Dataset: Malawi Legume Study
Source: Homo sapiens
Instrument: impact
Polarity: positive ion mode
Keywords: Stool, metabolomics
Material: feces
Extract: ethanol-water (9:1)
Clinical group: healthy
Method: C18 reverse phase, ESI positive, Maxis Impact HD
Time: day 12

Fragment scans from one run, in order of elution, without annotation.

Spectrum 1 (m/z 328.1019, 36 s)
M [8-33%]: m/z 311.132 292.121 264.122 244.098 166.091 161.069 132.078 120.079
S [above 33% of base peak]: m/z 328.104 310.129

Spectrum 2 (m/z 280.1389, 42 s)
W [below 8%]: m/z 215.029 121.063
M [8-33%]: m/z 280.138 262.104 150.057 137.078 119.049 117.072
S [above 33% of base peak]: m/z 136.076 116.070

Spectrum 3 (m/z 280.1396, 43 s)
W [below 8%]: m/z 149.028 119.047 117.073 104.052
M [8-33%]: m/z 262.106 137.080
S [above 33% of base peak]: m/z 136.076 116.070

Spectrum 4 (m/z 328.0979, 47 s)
M [8-33%]: m/z 326.213 326.170 285.065 264.990 213.128 209.027 188.100 174.081 154.116
S [above 33% of base peak]: m/z 328.098

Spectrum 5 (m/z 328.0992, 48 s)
W [below 8%]: m/z 226.085 193.166
M [8-33%]: m/z 326.207 310.087 304.025 213.128 211.145 201.928 96.935
S [above 33% of base peak]: m/z 328.103

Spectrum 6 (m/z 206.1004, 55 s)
W [below 8%]: m/z 170.057 159.093 143.072
M [8-33%]: m/z 189.074 144.082 132.080 118.064
S [above 33% of base peak]: m/z 188.071 146.061

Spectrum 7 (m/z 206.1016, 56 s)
W [below 8%]: m/z 170.059
M [8-33%]: m/z 189.075 159.092 144.082 132.080 118.065
S [above 33% of base peak]: m/z 188.071 146.060

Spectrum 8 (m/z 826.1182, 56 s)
W [below 8%]: m/z 477.988 247.931
M [8-33%]: m/z 643.995 623.036 539.998 475.994 206.101 188.072
S [above 33% of base peak]: m/z 622.035 205.099

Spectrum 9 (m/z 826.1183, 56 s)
W [below 8%]: m/z 624.028 540.011 203.053 189.075 159.093
M [8-33%]: m/z 644.018 623.030 188.070
S [above 33% of base peak]: m/z 622.028 205.097

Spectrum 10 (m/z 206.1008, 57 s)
W [below 8%]: m/z 170.060 143.073 132.083
M [8-33%]: m/z 189.074 159.092 144.081 118.065
S [above 33% of base peak]: m/z 188.071 146.061

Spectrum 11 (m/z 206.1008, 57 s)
W [below 8%]: m/z 144.081 132.081
M [8-33%]: m/z 189.074 159.093 146.060 118.065
S [above 33% of base peak]: m/z 188.071

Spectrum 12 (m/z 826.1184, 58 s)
W [below 8%]: m/z 540.005 393.972 227.081 206.096 146.059
M [8-33%]: m/z 623.029 205.098 188.070
S [above 33% of base peak]: m/z 622.031

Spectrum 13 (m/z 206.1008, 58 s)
W [below 8%]: m/z 159.092 144.080 118.065
M [8-33%]: m/z 189.074 146.060
S [above 33% of base peak]: m/z 188.071

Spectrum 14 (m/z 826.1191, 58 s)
W [below 8%]: m/z 540.011 477.983 203.052
M [8-33%]: m/z 623.033 205.096 188.071
S [above 33% of base peak]: m/z 622.028

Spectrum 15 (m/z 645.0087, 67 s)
S [above 33% of base peak]: m/z 645.015 591.172 524.479 521.406 474.357 474.129 337.072 282.032 255.150 83.019

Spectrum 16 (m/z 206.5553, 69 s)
W [below 8%]: m/z 142.069 120.072
M [8-33%]: m/z 192.957 190.124 189.075 170.061 118.071 84.960
S [above 33% of base peak]: m/z 188.071 146.061

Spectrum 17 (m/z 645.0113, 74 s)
M [8-33%]: m/z 561.538 519.975 499.912 487.089 467.844 421.063 256.153 214.963 159.008
S [above 33% of base peak]: m/z 645.006

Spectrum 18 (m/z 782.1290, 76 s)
W [below 8%]: m/z 756.976 658.822 624.915 322.060 284.125 164.079
M [8-33%]: m/z 622.020 321.112
S [above 33% of base peak]: m/z 161.108 144.082

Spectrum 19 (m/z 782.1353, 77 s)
M [8-33%]: m/z 716.347 555.393 546.113 533.475 162.110 161.074 159.064
S [above 33% of base peak]: m/z 622.031 161.106 144.081

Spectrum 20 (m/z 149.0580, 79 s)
W [below 8%]: m/z 140.956 139.975 116.971 105.056 105.013 98.020
M [8-33%]: m/z 132.003 122.020 105.033
S [above 33% of base peak]: m/z 149.061

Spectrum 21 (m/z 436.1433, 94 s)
M [8-33%]: m/z 426.052 411.067 401.124 400.123 231.045 202.017 201.020 175.060 162.058
S [above 33% of base peak]: m/z 230.044

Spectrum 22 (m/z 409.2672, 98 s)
M [8-33%]: m/z 313.192 216.139 195.113 167.119 126.056
S [above 33% of base peak]: m/z 312.194 215.140

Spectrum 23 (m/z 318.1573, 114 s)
M [8-33%]: m/z 302.122 222.013 205.017 175.121 160.868 149.051 146.053 129.105
S [above 33% of base peak]: m/z 318.156 144.046

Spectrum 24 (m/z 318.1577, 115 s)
M [8-33%]: m/z 285.058 245.119 201.104 187.122 159.114 150.062 149.061
S [above 33% of base peak]: m/z 318.159 175.118 144.045

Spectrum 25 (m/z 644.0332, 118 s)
S [above 33% of base peak]: m/z 641.493 641.013 621.953 602.016 347.941 330.198 314.962 298.939 290.075 250.842

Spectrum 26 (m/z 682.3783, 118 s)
W [below 8%]: m/z 170.100
M [8-33%]: m/z 622.023 496.274 376.122 298.178 266.152 169.135 169.098 116.076
S [above 33% of base peak]: m/z 682.374

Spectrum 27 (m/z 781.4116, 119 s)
M [8-33%]: m/z 644.008 595.304 578.959 553.287 367.199 356.205 355.198 199.111
S [above 33% of base peak]: m/z 781.404 187.110

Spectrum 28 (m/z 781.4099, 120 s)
W [below 8%]: m/z 699.562 427.222 356.204
M [8-33%]: m/z 553.294 367.193 355.195 252.133 171.112
S [above 33% of base peak]: m/z 781.408 187.109

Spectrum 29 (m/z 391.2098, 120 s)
M [8-33%]: m/z 367.193 297.063 278.152 268.150 229.120 199.108 183.146 181.097 141.083
S [above 33% of base peak]: m/z 187.107

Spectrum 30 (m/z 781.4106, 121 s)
W [below 8%]: m/z 181.098
M [8-33%]: m/z 554.300 553.297 473.191 367.191 356.208 355.196 169.094
S [above 33% of base peak]: m/z 781.410 187.110

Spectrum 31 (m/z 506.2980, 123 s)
M [8-33%]: m/z 504.277 503.744 494.213 409.254 195.112 188.106 126.055
S [above 33% of base peak]: m/z 506.298 312.188 215.140

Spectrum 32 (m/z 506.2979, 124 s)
M [8-33%]: m/z 409.247 383.389 339.008 312.191 216.152 215.135 195.117 99.063 98.047
S [above 33% of base peak]: m/z 506.296

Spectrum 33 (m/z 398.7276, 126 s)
M [8-33%]: m/z 337.110 336.918 251.148 224.163 178.136 156.074 138.065
S [above 33% of base peak]: m/z 398.727 223.155 110.071

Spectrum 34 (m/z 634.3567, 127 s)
M [8-33%]: m/z 632.337 631.318 617.348 410.250 306.151 294.127 209.096 195.116
S [above 33% of base peak]: m/z 634.361 409.248

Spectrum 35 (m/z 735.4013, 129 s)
M [8-33%]: m/z 665.363 664.360 372.204 365.221 274.125 266.150 177.088
S [above 33% of base peak]: m/z 735.402 371.191 169.098

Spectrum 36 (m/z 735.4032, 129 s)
M [8-33%]: m/z 372.196 365.220 274.140 266.150 195.116 171.114 169.097 141.104
S [above 33% of base peak]: m/z 735.404 371.193

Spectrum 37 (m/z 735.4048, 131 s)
M [8-33%]: m/z 372.195 365.218 294.182 274.137 266.152 177.087 169.133 169.098
S [above 33% of base peak]: m/z 735.403 371.194

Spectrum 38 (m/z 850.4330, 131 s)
M [8-33%]: m/z 488.227 487.223 434.283 294.179 266.154 209.064 195.107 141.103
S [above 33% of base peak]: m/z 850.429 486.220

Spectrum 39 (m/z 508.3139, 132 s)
M [8-33%]: m/z 410.257 197.130 195.115 171.117 169.133 126.053
S [above 33% of base peak]: m/z 508.313 409.247 312.192 215.141

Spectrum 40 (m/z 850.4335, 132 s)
M [8-33%]: m/z 487.224 487.184 462.236 363.011 266.153 199.108 195.112 169.098
S [above 33% of base peak]: m/z 850.432 486.218

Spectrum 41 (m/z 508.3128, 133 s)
M [8-33%]: m/z 410.242 409.246 313.193 288.161 197.130 195.112 169.132
S [above 33% of base peak]: m/z 508.314 312.193 215.140

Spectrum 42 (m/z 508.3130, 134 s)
M [8-33%]: m/z 410.247 313.194 216.147 197.128 169.133 126.058
S [above 33% of base peak]: m/z 508.312 409.248 312.193 215.138

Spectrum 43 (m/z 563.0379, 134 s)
W [below 8%]: m/z 439.783 423.075 416.954 399.869 310.188
M [8-33%]: m/z 311.028 295.007 294.016 271.033
S [above 33% of base peak]: m/z 293.014

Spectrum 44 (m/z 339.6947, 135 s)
M [8-33%]: m/z 315.171 314.170 296.172 294.186 197.122 169.136 141.102
S [above 33% of base peak]: m/z 338.108 217.123 169.098

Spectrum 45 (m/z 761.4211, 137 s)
M [8-33%]: m/z 448.262 420.264 413.236 349.193 315.184 314.172 155.079 127.086
S [above 33% of base peak]: m/z 761.418 217.120

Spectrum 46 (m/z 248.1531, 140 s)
W [below 8%]: m/z 119.052
M [8-33%]: m/z 227.152 226.092 147.041 129.139 120.056
S [above 33% of base peak]: m/z 248.154 229.203 225.093 155.118

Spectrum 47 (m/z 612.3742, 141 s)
M [8-33%]: m/z 612.372 542.745 500.262 398.254 351.177 321.197 298.190 225.138 217.121
S [above 33% of base peak]: m/z 118.088

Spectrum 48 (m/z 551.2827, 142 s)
W [below 8%]: m/z 535.700 517.275 495.300 475.430 454.207 357.182 317.042 221.069
M [8-33%]: m/z 171.145
S [above 33% of base peak]: m/z 551.282

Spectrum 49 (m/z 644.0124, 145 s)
W [below 8%]: m/z 641.355 565.559
M [8-33%]: m/z 641.242 515.243 496.286 452.090 215.137 186.076 126.054
S [above 33% of base peak]: m/z 644.010

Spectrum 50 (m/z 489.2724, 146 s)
M [8-33%]: m/z 376.182 279.135 251.070 242.156 229.203 211.143 201.836 183.152
S [above 33% of base peak]: m/z 265.088 155.118

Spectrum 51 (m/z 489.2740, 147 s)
M [8-33%]: m/z 476.251 464.254 450.233 279.134 229.200 195.084 155.119 119.048
S [above 33% of base peak]: m/z 265.087 251.068

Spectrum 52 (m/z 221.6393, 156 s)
W [below 8%]: m/z 207.124 149.059 108.055
M [8-33%]: m/z 121.064
S [above 33% of base peak]: m/z 206.119 107.049

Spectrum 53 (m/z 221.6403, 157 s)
W [below 8%]: m/z 206.076 166.964 149.058 144.121 108.052 106.055
S [above 33% of base peak]: m/z 206.121 107.049

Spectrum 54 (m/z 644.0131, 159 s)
W [below 8%]: m/z 555.031 370.893 217.104 214.998
M [8-33%]: m/z 641.499 417.036 397.211 213.117 126.053
S [above 33% of base peak]: m/z 644.013

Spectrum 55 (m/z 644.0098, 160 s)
M [8-33%]: m/z 602.043 525.047 494.262 372.198 363.406 353.884 269.117 245.127 130.089
S [above 33% of base peak]: m/z 644.017

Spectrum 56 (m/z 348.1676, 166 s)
M [8-33%]: m/z 332.944 317.142 300.861 299.204 273.162 183.041 87.081 86.094
S [above 33% of base peak]: m/z 348.167 174.053

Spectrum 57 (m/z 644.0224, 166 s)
S [above 33% of base peak]: m/z 602.020 527.553 501.176 457.742 286.185 252.172 245.122 213.121 179.087 86.095

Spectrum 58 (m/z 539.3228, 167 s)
W [below 8%]: m/z 375.279 317.188 206.105 205.125 148.046
M [8-33%]: m/z 277.191 206.121 171.149 147.045
S [above 33% of base peak]: m/z 539.322

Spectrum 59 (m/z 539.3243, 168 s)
W [below 8%]: m/z 407.820 393.297 229.103 206.171 148.051
M [8-33%]: m/z 277.193 206.119 171.149 147.044
S [above 33% of base peak]: m/z 539.322

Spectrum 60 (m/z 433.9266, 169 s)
W [below 8%]: m/z 211.139 203.115
M [8-33%]: m/z 348.122 275.177 274.188 156.076 119.050
S [above 33% of base peak]: m/z 292.203 204.101 147.044

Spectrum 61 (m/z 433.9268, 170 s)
M [8-33%]: m/z 431.226 419.196 396.244 292.204 275.166 263.068 218.122 211.144 204.105
S [above 33% of base peak]: m/z 147.042

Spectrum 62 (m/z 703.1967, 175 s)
M [8-33%]: m/z 701.403 645.016 352.101 316.085 190.056 174.058
S [above 33% of base peak]: m/z 703.193 644.009 208.063 162.054

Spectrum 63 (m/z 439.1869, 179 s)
M [8-33%]: m/z 437.243 437.218 422.165 364.207 256.062 229.155 201.054 147.042 120.079
S [above 33% of base peak]: m/z 439.186

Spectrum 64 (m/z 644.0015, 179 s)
S [above 33% of base peak]: m/z 641.003 632.863 604.024 602.007 434.140 307.964 274.166 208.098 146.055 140.060

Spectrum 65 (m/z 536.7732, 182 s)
M [8-33%]: m/z 528.777 528.729 527.652 414.337 163.060 161.122 145.051 112.077
S [above 33% of base peak]: m/z 528.268 527.763

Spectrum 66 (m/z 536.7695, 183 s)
W [below 8%]: m/z 457.199 415.342 414.341 337.112 186.067 112.074
M [8-33%]: m/z 529.274
S [above 33% of base peak]: m/z 528.773 528.268 527.764

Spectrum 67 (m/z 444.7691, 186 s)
M [8-33%]: m/z 443.251 442.181 251.148 189.095 179.071 161.094 137.062 116.073
S [above 33% of base peak]: m/z 267.173 250.144

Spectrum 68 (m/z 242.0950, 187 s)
M [8-33%]: m/z 215.027 214.070 197.016 193.072 192.080 188.072 179.000 149.041
S [above 33% of base peak]: m/z 242.095 137.059

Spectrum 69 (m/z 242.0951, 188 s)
W [below 8%]: m/z 143.081 125.058 118.940
M [8-33%]: m/z 197.008 192.085 162.001 160.984 138.063
S [above 33% of base peak]: m/z 242.094 137.060

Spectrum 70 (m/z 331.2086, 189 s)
W [below 8%]: m/z 279.715 273.041 205.936 186.114 150.062 141.092 133.087
M [8-33%]: m/z 329.190 149.061
S [above 33% of base peak]: m/z 331.209

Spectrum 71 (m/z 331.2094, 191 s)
W [below 8%]: m/z 325.779 282.977 247.117 227.824 189.125 150.063 105.026
M [8-33%]: m/z 329.194 149.061
S [above 33% of base peak]: m/z 331.209

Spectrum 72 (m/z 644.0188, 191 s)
W [below 8%]: m/z 608.582 523.128 518.278 434.927 274.909
M [8-33%]: m/z 602.035 596.674 282.024 250.947
S [above 33% of base peak]: m/z 644.016

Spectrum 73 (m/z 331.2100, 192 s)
W [below 8%]: m/z 319.104 313.168 244.906 243.164 224.956 207.135 160.986
M [8-33%]: m/z 329.191 149.060
S [above 33% of base peak]: m/z 331.209

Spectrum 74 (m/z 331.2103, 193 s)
W [below 8%]: m/z 285.072 266.077 173.067 120.043 111.042
M [8-33%]: m/z 329.196 301.116 229.110
S [above 33% of base peak]: m/z 331.211 149.060

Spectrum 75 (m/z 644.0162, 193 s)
S [above 33% of base peak]: m/z 642.160 641.504 640.993 602.018 546.556 515.167 502.972 270.147 198.059 179.115

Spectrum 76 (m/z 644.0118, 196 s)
M [8-33%]: m/z 642.283 641.249 640.987 625.781 622.065 517.996 256.127 243.171 162.053
S [above 33% of base peak]: m/z 644.009

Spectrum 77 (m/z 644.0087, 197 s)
S [above 33% of base peak]: m/z 640.306 568.336 542.583 533.110 521.904 267.055 162.093 162.055 153.075 138.050

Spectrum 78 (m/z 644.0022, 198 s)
M [8-33%]: m/z 642.275 622.284 602.018 593.497 464.218 452.721 416.955 323.109 229.161
S [above 33% of base peak]: m/z 644.010

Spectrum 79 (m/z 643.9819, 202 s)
S [above 33% of base peak]: m/z 641.001 598.084 490.461 358.007 341.106 275.103 257.189 154.940 149.124 87.098

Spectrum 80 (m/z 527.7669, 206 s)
W [below 8%]: m/z 376.152 131.083 124.122
M [8-33%]: m/z 525.258 518.765 414.336 391.370 350.423 252.158
S [above 33% of base peak]: m/z 527.766

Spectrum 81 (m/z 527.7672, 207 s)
M [8-33%]: m/z 518.905 290.011 254.202 198.065 172.925 155.012 95.051 87.041 86.095
S [above 33% of base peak]: m/z 527.767

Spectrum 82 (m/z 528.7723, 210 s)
W [below 8%]: m/z 520.276 519.764 457.711 457.208 416.352 295.102 255.210 161.135 145.050
S [above 33% of base peak]: m/z 528.773

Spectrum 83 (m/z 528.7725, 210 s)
W [below 8%]: m/z 520.266 519.768 457.709 417.360 416.358 255.212 163.061 161.133 115.041
S [above 33% of base peak]: m/z 528.774

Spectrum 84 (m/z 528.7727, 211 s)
W [below 8%]: m/z 519.769 457.205 416.352 295.103 163.062 145.052 133.053 97.029 85.027
S [above 33% of base peak]: m/z 528.773

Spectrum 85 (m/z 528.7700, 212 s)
W [below 8%]: m/z 526.707 520.762 519.769 457.204 417.359 145.050 133.048 85.028
M [8-33%]: m/z 416.351
S [above 33% of base peak]: m/z 528.773

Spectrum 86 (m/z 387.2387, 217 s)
M [8-33%]: m/z 385.229 371.262 354.247 344.128 335.237 317.222 299.204 183.117 159.118
S [above 33% of base peak]: m/z 353.244

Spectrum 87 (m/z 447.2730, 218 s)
W [below 8%]: m/z 445.279 374.161 339.162 288.141 249.180 229.100 193.089 135.111 107.082
S [above 33% of base peak]: m/z 447.272

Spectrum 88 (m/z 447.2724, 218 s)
M [8-33%]: m/z 372.346 366.130 292.202 197.010 195.001 146.065 138.061 132.083 109.072
S [above 33% of base peak]: m/z 447.270

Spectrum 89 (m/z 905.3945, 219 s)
W [below 8%]: m/z 883.418 656.146 597.223 580.136 379.893 362.096 316.192 207.064 187.144
S [above 33% of base peak]: m/z 905.393

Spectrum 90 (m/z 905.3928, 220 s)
W [below 8%]: m/z 798.683 741.312 634.862 626.284 606.832 597.231 492.466 162.053 85.024
S [above 33% of base peak]: m/z 905.394

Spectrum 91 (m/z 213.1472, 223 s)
W [below 8%]: m/z 207.054 196.127 195.135 191.018 177.124 162.011 143.995 125.986 107.084
S [above 33% of base peak]: m/z 213.148

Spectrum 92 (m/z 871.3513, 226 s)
M [8-33%]: m/z 867.824 861.618 825.923 573.709 488.200 345.268 148.051 131.083 121.100
S [above 33% of base peak]: m/z 871.360

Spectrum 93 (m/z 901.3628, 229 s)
W [below 8%]: m/z 898.382 886.348 648.228 646.227 597.211 596.225 325.108 177.058
M [8-33%]: m/z 595.213
S [above 33% of base peak]: m/z 901.365

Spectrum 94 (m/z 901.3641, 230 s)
W [below 8%]: m/z 899.335 899.255 880.407 815.251 798.932 667.749 528.101 315.136
M [8-33%]: m/z 177.056
S [above 33% of base peak]: m/z 901.365

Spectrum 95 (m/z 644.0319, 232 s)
S [above 33% of base peak]: m/z 642.421 641.808 641.565 602.025 370.085 367.131 192.073 177.056 166.096 86.094

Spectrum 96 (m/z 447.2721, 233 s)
S [above 33% of base peak]: m/z 354.251 353.244 346.227 306.053 261.996 201.134 193.019 192.879 157.021 146.109

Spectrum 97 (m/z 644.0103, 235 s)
M [8-33%]: m/z 641.352 485.734 478.463 433.331 308.140 255.214 212.148 177.054 135.008
S [above 33% of base peak]: m/z 644.009

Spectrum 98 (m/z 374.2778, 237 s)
W [below 8%]: m/z 221.149 213.168 161.131 147.116 145.100
M [8-33%]: m/z 374.276 159.114 121.103
S [above 33% of base peak]: m/z 356.265 355.264

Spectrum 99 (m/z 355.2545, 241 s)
W [below 8%]: m/z 259.166 195.131 161.131 159.117 147.115
M [8-33%]: m/z 337.246 201.166 145.102 93.068
S [above 33% of base peak]: m/z 355.260

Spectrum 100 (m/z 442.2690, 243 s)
M [8-33%]: m/z 439.172 413.908 353.186 351.071 287.067 265.087 221.082 178.057
S [above 33% of base peak]: m/z 442.268 177.055
